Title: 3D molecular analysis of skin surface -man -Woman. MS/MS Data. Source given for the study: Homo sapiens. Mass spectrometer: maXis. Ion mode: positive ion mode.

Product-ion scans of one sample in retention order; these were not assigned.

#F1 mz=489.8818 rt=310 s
487.4863 62
481.2418 95
447.9702 67
444.9851 70
361.0748 100
193.1188 67
186.9339 90
172.1377 83
171.1342 67
135.0770 77

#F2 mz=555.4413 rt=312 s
553.7925 84
553.3010 100
537.8160 82
459.1061 89
434.2097 81
371.0257 74
341.9431 77
306.2437 84
276.9875 85
272.8406 84

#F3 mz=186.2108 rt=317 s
170.9754 76
145.9288 94
144.9905 98
143.9908 90
141.9590 84
114.9702 86
102.0890 78
101.9523 100
101.0383 90
84.9310 74

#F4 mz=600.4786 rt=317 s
585.3193 44
567.3203 54
556.3050 57
429.9867 46
416.2374 60
415.2353 100
397.2185 46
203.1389 42
189.1111 43
125.0948 46

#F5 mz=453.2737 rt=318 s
451.2680 100
406.8706 68
366.1588 68
358.9831 59
354.2450 62
325.1017 71
321.1566 63
225.1170 72
171.0066 56
152.9824 74

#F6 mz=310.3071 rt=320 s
296.1918 41
292.2328 57
279.1245 100
273.8838 69
268.2617 80
212.1617 80
193.1522 100
114.9212 57

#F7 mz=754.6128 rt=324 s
752.9000 87
752.4530 100
751.9492 74
751.4389 66
711.8052 61
674.8667 63
574.1724 67
530.8576 60
499.2605 57
109.0306 57

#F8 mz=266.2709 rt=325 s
250.2193 71
247.1689 56
243.0570 54
210.9751 100
204.0505 31
194.9788 63
180.0774 90
136.8567 46
107.0843 33

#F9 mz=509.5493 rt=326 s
488.5859 32
439.1414 29
404.1946 28
366.9365 29
267.2138 51
266.2113 100
264.8708 29
256.9582 30
240.9058 28
207.1775 36

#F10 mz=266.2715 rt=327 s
264.1682 91
214.9178 86
209.1120 84
189.1329 86
163.0052 86
161.1409 100
136.9287 80
135.1186 95
134.9984 93
103.1068 98

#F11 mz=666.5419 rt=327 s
664.4000 59
662.4354 61
655.3820 69
579.3229 59
524.1711 100
357.4429 71
331.1895 67
234.9301 76
199.1683 75
80.9735 56

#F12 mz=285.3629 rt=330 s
283.2831 100
283.2079 46
269.1753 31
265.1425 35
249.2721 52
231.2091 35
227.8900 38
227.1397 25
111.1200 37
90.9741 28

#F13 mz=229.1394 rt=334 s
227.1595 44
209.0629 40
205.9645 36
203.1756 34
186.9567 40
159.9659 35
152.0482 46
151.0401 100
111.9921 45
108.0168 34

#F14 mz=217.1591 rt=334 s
215.1482 56
210.0509 43
199.9299 57
195.0090 100
184.0315 55
178.8376 61
175.9939 67
145.1246 67
98.9788 84
91.9350 65

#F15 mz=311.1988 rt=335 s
309.1790 15
309.1353 19
296.2907 22
274.8127 19
267.1941 18
252.1990 16
167.1156 16
144.9378 17
142.9364 100
137.0964 17

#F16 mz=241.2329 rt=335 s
228.9936 56
226.1870 100
199.9709 75
185.0398 67
181.0798 85
180.9995 67
141.8926 12
98.0664 44

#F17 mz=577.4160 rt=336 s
556.3436 13
486.9504 14
436.8380 18
312.1670 15
312.1283 13
311.2045 13
311.1241 100
301.1430 13
291.1925 13
191.2430 17

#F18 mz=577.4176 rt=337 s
575.3362 34
560.2732 30
446.2622 27
386.2292 25
372.9638 24
363.2029 27
312.1742 27
312.1362 24
311.1234 100
177.1124 29

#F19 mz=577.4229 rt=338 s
575.3521 56
575.3040 56
539.7233 62
403.2666 52
312.1259 69
311.1251 100
228.1304 51
209.2300 61
203.9110 54
142.9398 55

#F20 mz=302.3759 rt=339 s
289.0608 27
287.2470 23
285.3112 25
284.2929 100
282.2710 31
260.9634 23
252.2685 30
231.9630 33
137.0265 18
95.0826 23

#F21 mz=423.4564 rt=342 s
401.7057 4
369.0888 4
321.2973 28
320.2933 100
285.1701 4
243.1528 5
242.1548 4
213.0463 4
155.1434 7
133.0841 4

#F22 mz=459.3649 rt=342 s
457.2708 42
413.6534 41
364.8541 42
334.3327 38
331.2040 50
220.0469 39
200.1862 40
199.1683 100
156.0742 50
155.1459 41

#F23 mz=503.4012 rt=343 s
501.2962 100
500.7941 77
500.3186 79
492.2910 68
397.1208 67
307.1915 70
295.2299 83
241.0816 89
199.1622 71
107.0903 65

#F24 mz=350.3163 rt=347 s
312.1106 24
311.1026 23
301.0704 24
298.2083 28
265.2266 20
257.0502 20
202.9091 23
193.1546 27
173.0787 19
140.0365 100

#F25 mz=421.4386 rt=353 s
418.8657 58
378.9859 77
336.9280 45
331.0952 46
318.2819 100
316.1804 40
275.1624 60
245.1456 52
236.9778 45
101.9061 40

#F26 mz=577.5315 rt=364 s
575.3024 82
575.1497 67
574.3149 78
535.0003 75
469.1624 89
402.9710 87
270.9803 71
190.9543 80
184.0749 100
170.0712 75

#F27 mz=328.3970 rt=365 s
310.3052 76
293.9801 28
292.3006 28
286.2782 29
285.2758 100
229.2106 31
225.2097 29
224.1956 24
221.1967 26
152.9382 40

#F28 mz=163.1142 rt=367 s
161.1074 100
160.9691 13
160.9514 9
122.9817 49
98.9709 42

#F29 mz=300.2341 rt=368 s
298.3426 100
282.2707 25
281.2019 29
279.1371 25
245.0705 26
235.1067 34
173.0131 31
115.0382 31
103.0198 27
75.0089 25

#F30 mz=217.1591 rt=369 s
215.0896 74
204.7868 23
201.1640 58
173.0289 60
161.1180 100
111.1178 23

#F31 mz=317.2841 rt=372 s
315.2244 100
277.1729 12
269.1556 27
255.2320 26
245.1550 21
206.9767 18
189.0919 36

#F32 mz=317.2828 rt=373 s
315.2271 100
315.1450 15
315.1053 22
315.0037 22
302.1040 34
282.9169 17
275.0836 20
211.2034 17
133.0773 20
101.0104 27

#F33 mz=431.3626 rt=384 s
429.7403 51
429.4503 52
429.3725 96
429.2518 45
428.7496 70
428.3700 100
310.2850 77
309.2767 65
308.7452 37
287.1761 36

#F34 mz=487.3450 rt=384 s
485.2770 100
439.7329 42
402.1843 36
394.9033 37
356.7547 37
332.0989 34
259.0383 40
245.1362 38
240.0785 37
131.0900 35

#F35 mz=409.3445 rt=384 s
407.2358 61
407.1796 100
366.1512 61
353.2682 66
339.1550 68
307.7775 66
263.2375 66
227.2056 78
142.9421 81
134.0934 58

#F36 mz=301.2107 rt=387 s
298.7689 73
285.1636 80
282.2780 76
276.7228 69
230.2662 100
223.0293 90
197.1909 82
192.9972 86
149.1359 71
148.1728 71

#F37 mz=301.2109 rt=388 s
299.0580 100
279.1508 57
263.0053 69
236.9534 53
227.0515 72
222.1920 57
212.8518 60
189.2342 53
111.0844 83
95.9227 67

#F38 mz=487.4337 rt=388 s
485.7912 25
485.2842 46
408.3351 46
407.3364 100
301.2697 23
273.1328 23
257.2450 43
239.1463 36
227.1367 31
151.1080 27

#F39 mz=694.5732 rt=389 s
692.3788 53
683.1252 55
663.3900 52
624.4741 54
573.3424 49
504.5333 54
255.2311 100
171.1394 52
134.8436 47
124.0853 50

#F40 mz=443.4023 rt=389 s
443.4000 34
441.7617 94
441.3216 32
441.2612 100
435.3505 31
400.9524 31
383.2044 32
358.8777 30
307.1218 32
245.1395 31

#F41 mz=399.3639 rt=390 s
388.9044 100
387.8379 67
387.6772 79
354.9008 71
341.2038 83
332.9389 62
311.3274 95
305.0331 71
227.0527 89
191.1055 63

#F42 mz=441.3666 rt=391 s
439.2718 100
439.2363 100
438.2617 57
395.9007 67
340.3196 70
337.1292 64
283.2717 74
197.9572 61
170.0843 66
86.0459 61

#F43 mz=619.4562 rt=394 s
498.2467 81
328.8544 96
279.8194 100
275.2054 81
221.1399 92
212.1295 92
209.0401 81
142.9397 100
135.0007 91
123.1407 83

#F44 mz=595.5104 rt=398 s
587.0784 100
579.9889 68
551.3295 56
533.3310 68
513.0292 51
450.7498 67
417.9095 58
413.1802 49
240.1680 54
155.1013 56

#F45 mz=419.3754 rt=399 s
417.3769 65
417.1046 62
411.9759 62
376.6966 100
372.0920 88
322.9279 69
227.1218 60
173.0710 77
141.0194 78
132.0990 78

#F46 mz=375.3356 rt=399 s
373.2674 71
373.2213 71
354.9984 65
353.2684 94
353.1937 82
308.9867 96
286.9404 100
258.8752 76
189.2425 64
117.0942 71

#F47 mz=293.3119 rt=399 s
291.2198 20
291.1180 24
273.2216 21
273.0905 36
271.7014 30
262.1638 22
160.1325 100
118.0524 23
91.1014 31
78.0532 27

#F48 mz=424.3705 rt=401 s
422.2211 74
405.2188 79
405.1347 100
394.1723 82
366.9437 75
324.3453 95
324.3154 74
265.1555 86
260.1444 88
135.0030 84

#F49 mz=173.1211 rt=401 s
158.1217 100
149.9412 87
148.9755 52
130.0056 83
92.0209 92

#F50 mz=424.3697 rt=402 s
422.3141 66
403.9583 73
371.1408 82
339.9958 61
336.2530 64
324.3311 81
288.9324 100
182.1713 61
172.1143 69
150.0168 60

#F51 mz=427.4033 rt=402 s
424.7683 59
411.3017 27
341.2040 38
337.0196 27
311.2934 100
301.2710 27
267.1714 26
250.9525 33
173.0789 34
135.0054 36

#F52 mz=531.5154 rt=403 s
529.9362 60
529.8170 64
529.3958 100
529.3207 68
528.0598 74
522.7328 75
521.5189 75
503.2873 58
271.2654 61
107.0904 61

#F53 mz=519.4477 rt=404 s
517.3738 100
473.8115 69
471.0306 62
466.2451 79
443.7356 69
387.2506 64
357.3041 78
353.1377 65
311.2891 62
290.1683 79

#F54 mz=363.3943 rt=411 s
361.1579 36
343.2172 27
335.2028 36
297.2334 38
292.0828 32
288.7057 32
281.2442 100
226.9538 32
195.1192 32
149.9217 23

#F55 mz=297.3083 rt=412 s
295.2197 46
295.1799 100
283.0471 81
278.9579 87
262.8955 85
258.2448 76
257.2545 94
245.2329 61
240.2358 63
147.9572 46

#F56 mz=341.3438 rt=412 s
341.3471 54
339.2769 90
326.2903 88
323.2496 85
316.9841 75
310.3136 73
307.2926 100
275.2351 77
257.2449 69
135.0030 90

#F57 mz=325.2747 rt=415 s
323.2032 53
286.2834 59
285.2792 100
281.9269 92
277.0968 71
267.2624 71
267.2234 78
266.1317 97
109.0990 59
95.1021 63

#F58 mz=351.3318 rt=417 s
349.2707 83
349.1816 100
349.1257 59
331.3003 65
243.9140 67
241.7927 57
236.9320 70
204.0701 81
169.9623 58
115.0598 61

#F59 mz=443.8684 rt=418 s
441.7657 100
422.7065 89
387.1367 96
353.0140 82
299.2022 85
286.1824 82
281.2491 80
269.2013 84
225.9417 80
123.8793 91

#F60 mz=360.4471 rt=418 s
358.8060 88
358.3312 59
358.2371 91
358.1618 64
353.2122 57
300.8945 90
290.2392 59
269.3123 69
226.9028 100
212.9156 93

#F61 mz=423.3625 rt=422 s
421.2506 69
421.1924 74
421.1795 73
421.0272 65
405.3098 60
337.1183 100
335.1884 61
189.0400 79
145.8231 61
141.9733 68

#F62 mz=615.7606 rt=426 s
614.1130 64
613.3384 100
613.1888 78
611.1310 69
610.1132 68
598.4625 71
597.6158 63
591.3381 63
581.7103 71
351.2554 59

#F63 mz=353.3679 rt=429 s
341.7003 51
332.3001 51
331.2983 49
321.1604 50
300.0738 61
285.1721 100
265.9630 49
228.7560 54
218.1768 48
133.1025 58

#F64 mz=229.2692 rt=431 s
227.2416 75
227.2213 100
197.1520 66
186.9613 91
170.9705 64
165.9887 64
158.9637 60
145.9290 55
117.0900 74
117.0706 92

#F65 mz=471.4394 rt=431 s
469.3774 73
467.7418 73
389.9573 78
388.7285 82
349.0927 73
270.9769 92
240.1437 72
237.8735 82
158.9662 100
135.0000 87

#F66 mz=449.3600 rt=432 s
447.3182 7
447.2740 14
416.3372 6
372.3341 7
370.3011 23
369.2958 100
369.1963 6
295.2439 7
175.1479 6
128.9530 7

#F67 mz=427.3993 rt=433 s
425.2800 100
394.1964 55
383.2632 71
361.9377 66
347.3214 74
347.2176 61
285.2679 56
265.2368 58
236.9016 69
151.1010 66

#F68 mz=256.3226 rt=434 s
215.9256 58
203.8799 56
193.1300 88
120.0015 85
115.0514 51
97.0642 85
92.9356 100

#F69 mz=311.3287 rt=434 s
309.1407 66
252.1519 86
227.1759 75
215.0639 96
195.1066 87
180.8578 71
149.8098 75
146.0756 66
139.0652 84
132.9993 100

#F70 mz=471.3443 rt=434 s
469.2059 73
454.3778 75
453.3181 69
441.2579 61
317.8708 59
311.3067 78
244.0506 71
146.0997 100
135.0009 73
107.9694 86

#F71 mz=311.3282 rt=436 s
309.2215 100
309.1761 48
309.1481 82
290.1754 77
245.1835 71
237.2173 82
201.8877 56
174.0359 98
135.0056 56
119.9994 79

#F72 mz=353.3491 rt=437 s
349.3085 30
338.3412 100
338.2632 19
331.2999 26
321.3357 17
314.7393 20
313.2901 17
218.1947 17
218.1734 17
149.1288 19

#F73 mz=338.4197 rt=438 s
321.3195 100
319.1742 54
304.3147 54
299.2819 40
277.2065 45
242.8555 53
227.0351 40
211.1920 56
150.9958 62
111.1202 56

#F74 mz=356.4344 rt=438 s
354.3192 10
339.3416 31
338.3378 100
338.2997 11
332.3076 12
332.2591 11
321.3138 21
254.9178 12
220.9366 10
154.1119 12

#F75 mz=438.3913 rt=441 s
436.3855 77
405.3476 81
404.2147 96
404.0267 91
403.7108 83
392.9965 100
322.9819 98
301.1569 77
267.2173 92
173.0764 83

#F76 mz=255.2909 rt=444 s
237.2197 39
220.2138 40
219.2111 100
195.1762 31
177.1595 56
144.1080 33
140.1161 30
139.1136 54
125.0930 31
107.0864 30

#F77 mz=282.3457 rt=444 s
266.2749 57
265.2514 66
261.2436 57
248.2494 63
244.2372 52
243.2556 59
231.8694 50
223.2019 100
149.1287 54
111.1118 65

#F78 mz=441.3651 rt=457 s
425.3745 66
421.2124 89
382.1695 81
374.0139 91
353.6877 74
340.6862 79
335.1778 72
283.2585 89
191.1498 66
127.1473 100

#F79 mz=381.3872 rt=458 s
379.2499 98
379.1492 72
342.1605 80
315.2192 85
307.0140 100
266.8953 93
227.1609 72
221.1317 80
177.1205 67
79.0957 83

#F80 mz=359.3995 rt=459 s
357.2741 29
342.3075 64
341.3040 81
267.2717 100
249.2566 30
204.1130 25
187.1436 42
153.1624 29
137.1315 26
109.1012 29

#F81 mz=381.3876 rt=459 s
365.3032 60
323.2142 72
313.2335 68
296.9662 52
293.1621 94
270.9150 84
230.1093 100
229.0993 72
135.0402 90
135.0009 80

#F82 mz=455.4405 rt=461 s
453.2922 83
453.1866 90
452.8266 75
451.3332 65
439.3830 46
403.1349 92
393.2086 67
257.8646 69
221.1494 44
129.9672 100

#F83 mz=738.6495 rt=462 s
736.5417 87
736.3069 71
735.5306 75
735.4725 100
711.6554 87
691.9105 88
690.4092 68
689.7454 75
687.3854 70
153.0956 75

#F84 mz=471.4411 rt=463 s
468.3311 83
461.7357 74
435.7697 85
414.3577 94
270.9713 89
268.9532 78
161.0776 89
135.0053 87
133.1047 100
108.0788 81

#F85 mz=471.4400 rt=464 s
468.3087 96
431.1629 98
411.3230 90
339.3902 80
310.3098 100
273.2611 82
265.9561 82
257.2639 82
168.9467 98
150.9049 78

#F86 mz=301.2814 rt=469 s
281.2395 27
276.2632 40
259.2517 35
258.2506 95
254.2194 39
243.0850 37
240.2387 100
164.0487 36
134.0432 51
130.9286 28

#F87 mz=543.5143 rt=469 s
531.8348 58
518.9282 66
508.3312 64
460.2500 55
445.3427 60
318.0909 100
315.8026 63
313.3076 63
262.1190 78
239.1857 73

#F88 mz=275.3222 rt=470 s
273.2224 17
273.1961 20
273.0878 27
273.0580 30
261.0732 24
257.2461 100
254.0577 27
142.1255 24
134.9940 27
112.9905 22

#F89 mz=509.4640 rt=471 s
507.8016 27
507.4250 25
507.3214 100
487.2935 27
484.2194 26
405.8883 32
357.8873 31
284.8009 25
263.1733 29
189.0483 31

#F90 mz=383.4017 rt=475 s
381.2970 100
346.2208 23
340.7300 31
340.3481 23
338.3405 89
253.0593 28
242.9265 22
242.0961 23
151.1595 43
129.0527 26

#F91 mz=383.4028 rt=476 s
381.3390 46
381.2967 100
380.7701 36
358.1318 41
285.1598 49
285.1131 41
271.3407 34
240.9704 41
232.9733 42
108.9245 42

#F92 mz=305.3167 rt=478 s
303.1605 74
303.1473 55
303.1007 55
284.0123 86
247.2257 60
184.1451 88
131.0628 100

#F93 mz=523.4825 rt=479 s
521.3429 100
521.2574 14
509.0889 17
488.3611 18
472.9626 12
361.2072 10
334.1873 10
286.9033 10
241.2670 14
211.0934 11

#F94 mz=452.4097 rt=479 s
449.2430 49
433.3809 66
414.2729 50
381.3115 76
315.0000 100
269.2765 61
209.0257 57
187.1407 80
135.1164 63
133.0864 66

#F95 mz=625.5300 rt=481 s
623.4130 96
622.9144 79
610.9890 68
601.3481 71
595.0557 92
285.0226 69
271.0722 79
192.0531 100
173.0737 79
156.8359 69

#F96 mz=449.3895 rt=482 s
447.1165 16
393.2647 18
382.3015 18
381.2963 100
341.3072 12
333.8313 14
314.2733 19
300.7154 14
243.9387 22
242.9391 18

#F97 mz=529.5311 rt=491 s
495.3237 100
493.3117 49
472.2838 51
434.0109 50
359.8360 51
311.2890 45
275.9984 44
263.2766 55
188.8541 46
171.0718 64

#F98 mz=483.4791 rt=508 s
481.7572 60
481.3440 49
481.3031 46
481.2601 100
442.2863 40
432.9751 37
406.7384 49
349.1889 37
347.3027 53
313.2720 45

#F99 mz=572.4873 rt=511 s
569.5281 75
569.3151 100
488.7658 66
441.2618 81
437.0879 67
432.9255 70
353.0143 73
252.8758 76
201.0345 69
132.0098 70

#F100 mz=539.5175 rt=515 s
537.2722 72
510.3248 70
488.3220 76
458.9403 58
362.9207 100
359.8966 72
359.2099 63
270.9746 61
265.9600 97
264.7801 69

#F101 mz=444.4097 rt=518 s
442.2617 81
441.7658 74
429.1748 70
379.9362 100
362.9189 69
355.2686 76
331.0632 69
290.2227 96
269.9923 98
226.9556 83

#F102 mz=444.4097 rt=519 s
442.3309 100
441.7779 76
367.2561 53
366.8521 57
320.9427 60
309.9899 66
308.9550 62
226.9528 93
158.9659 52
140.0993 64

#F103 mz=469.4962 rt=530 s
467.7961 86
467.3326 66
417.7425 78
394.9151 63
367.8741 75
320.8714 63
269.8611 70
265.9583 63
200.9469 61
189.2040 100

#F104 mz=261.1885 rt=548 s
259.1147 90
222.2516 98
126.9609 100
104.9516 71

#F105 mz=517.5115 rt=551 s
515.3462 44
485.3193 46
447.0744 44
380.9415 45
314.0970 43
313.9983 44
243.9422 43
242.9268 78
226.9484 100
135.0056 47

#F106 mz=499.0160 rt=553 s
497.3375 13
496.8140 12
362.9231 31
333.1265 15
311.7072 13
309.1865 14
270.9807 12
226.9505 100
158.9616 26
144.8997 12

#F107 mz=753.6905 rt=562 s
751.4999 70
744.0833 67
735.8562 67
729.1624 59
725.7814 61
725.4224 59
717.5179 55
387.1656 70
270.9752 100
226.9433 85

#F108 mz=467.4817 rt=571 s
464.3101 63
441.2709 49
401.2003 47
385.1748 57
352.8055 43
329.2450 48
267.1557 40
265.9667 100
226.9550 47
154.0506 42

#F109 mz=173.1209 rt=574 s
171.0585 89
148.9778 89
148.0394 100
129.9874 100

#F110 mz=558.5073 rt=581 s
556.3501 100
556.3148 57
554.9171 58
552.2674 49
493.2278 48
423.0342 47
391.1603 51
285.1297 53
239.1301 58
226.9480 55

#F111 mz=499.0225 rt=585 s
496.2995 10
496.2565 7
463.7824 7
366.9149 6
362.9240 20
343.9257 6
245.0587 7
226.9509 100
195.0343 6
158.9639 12

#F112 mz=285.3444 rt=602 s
261.9038 75
254.7755 100
245.0687 70
243.8834 75
240.2333 72
203.1056 97
202.9610 66
196.9876 72
192.1833 69
109.1036 72

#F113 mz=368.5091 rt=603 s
366.9984 56
343.2628 100
335.6924 54
323.7448 68
310.2482 58
304.1939 79
298.8662 65
281.7977 79
267.2699 65
161.1339 74

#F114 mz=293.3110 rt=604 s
276.8062 31
275.3251 7
275.2162 29
274.7081 26
232.0910 24
160.1779 8
160.1338 100
158.9654 82
142.1245 37

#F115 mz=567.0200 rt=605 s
564.6869 21
498.9503 23
430.9095 56
364.9275 20
362.9261 81
298.0272 23
226.9516 100
158.9614 20
136.1409 22
129.9970 28
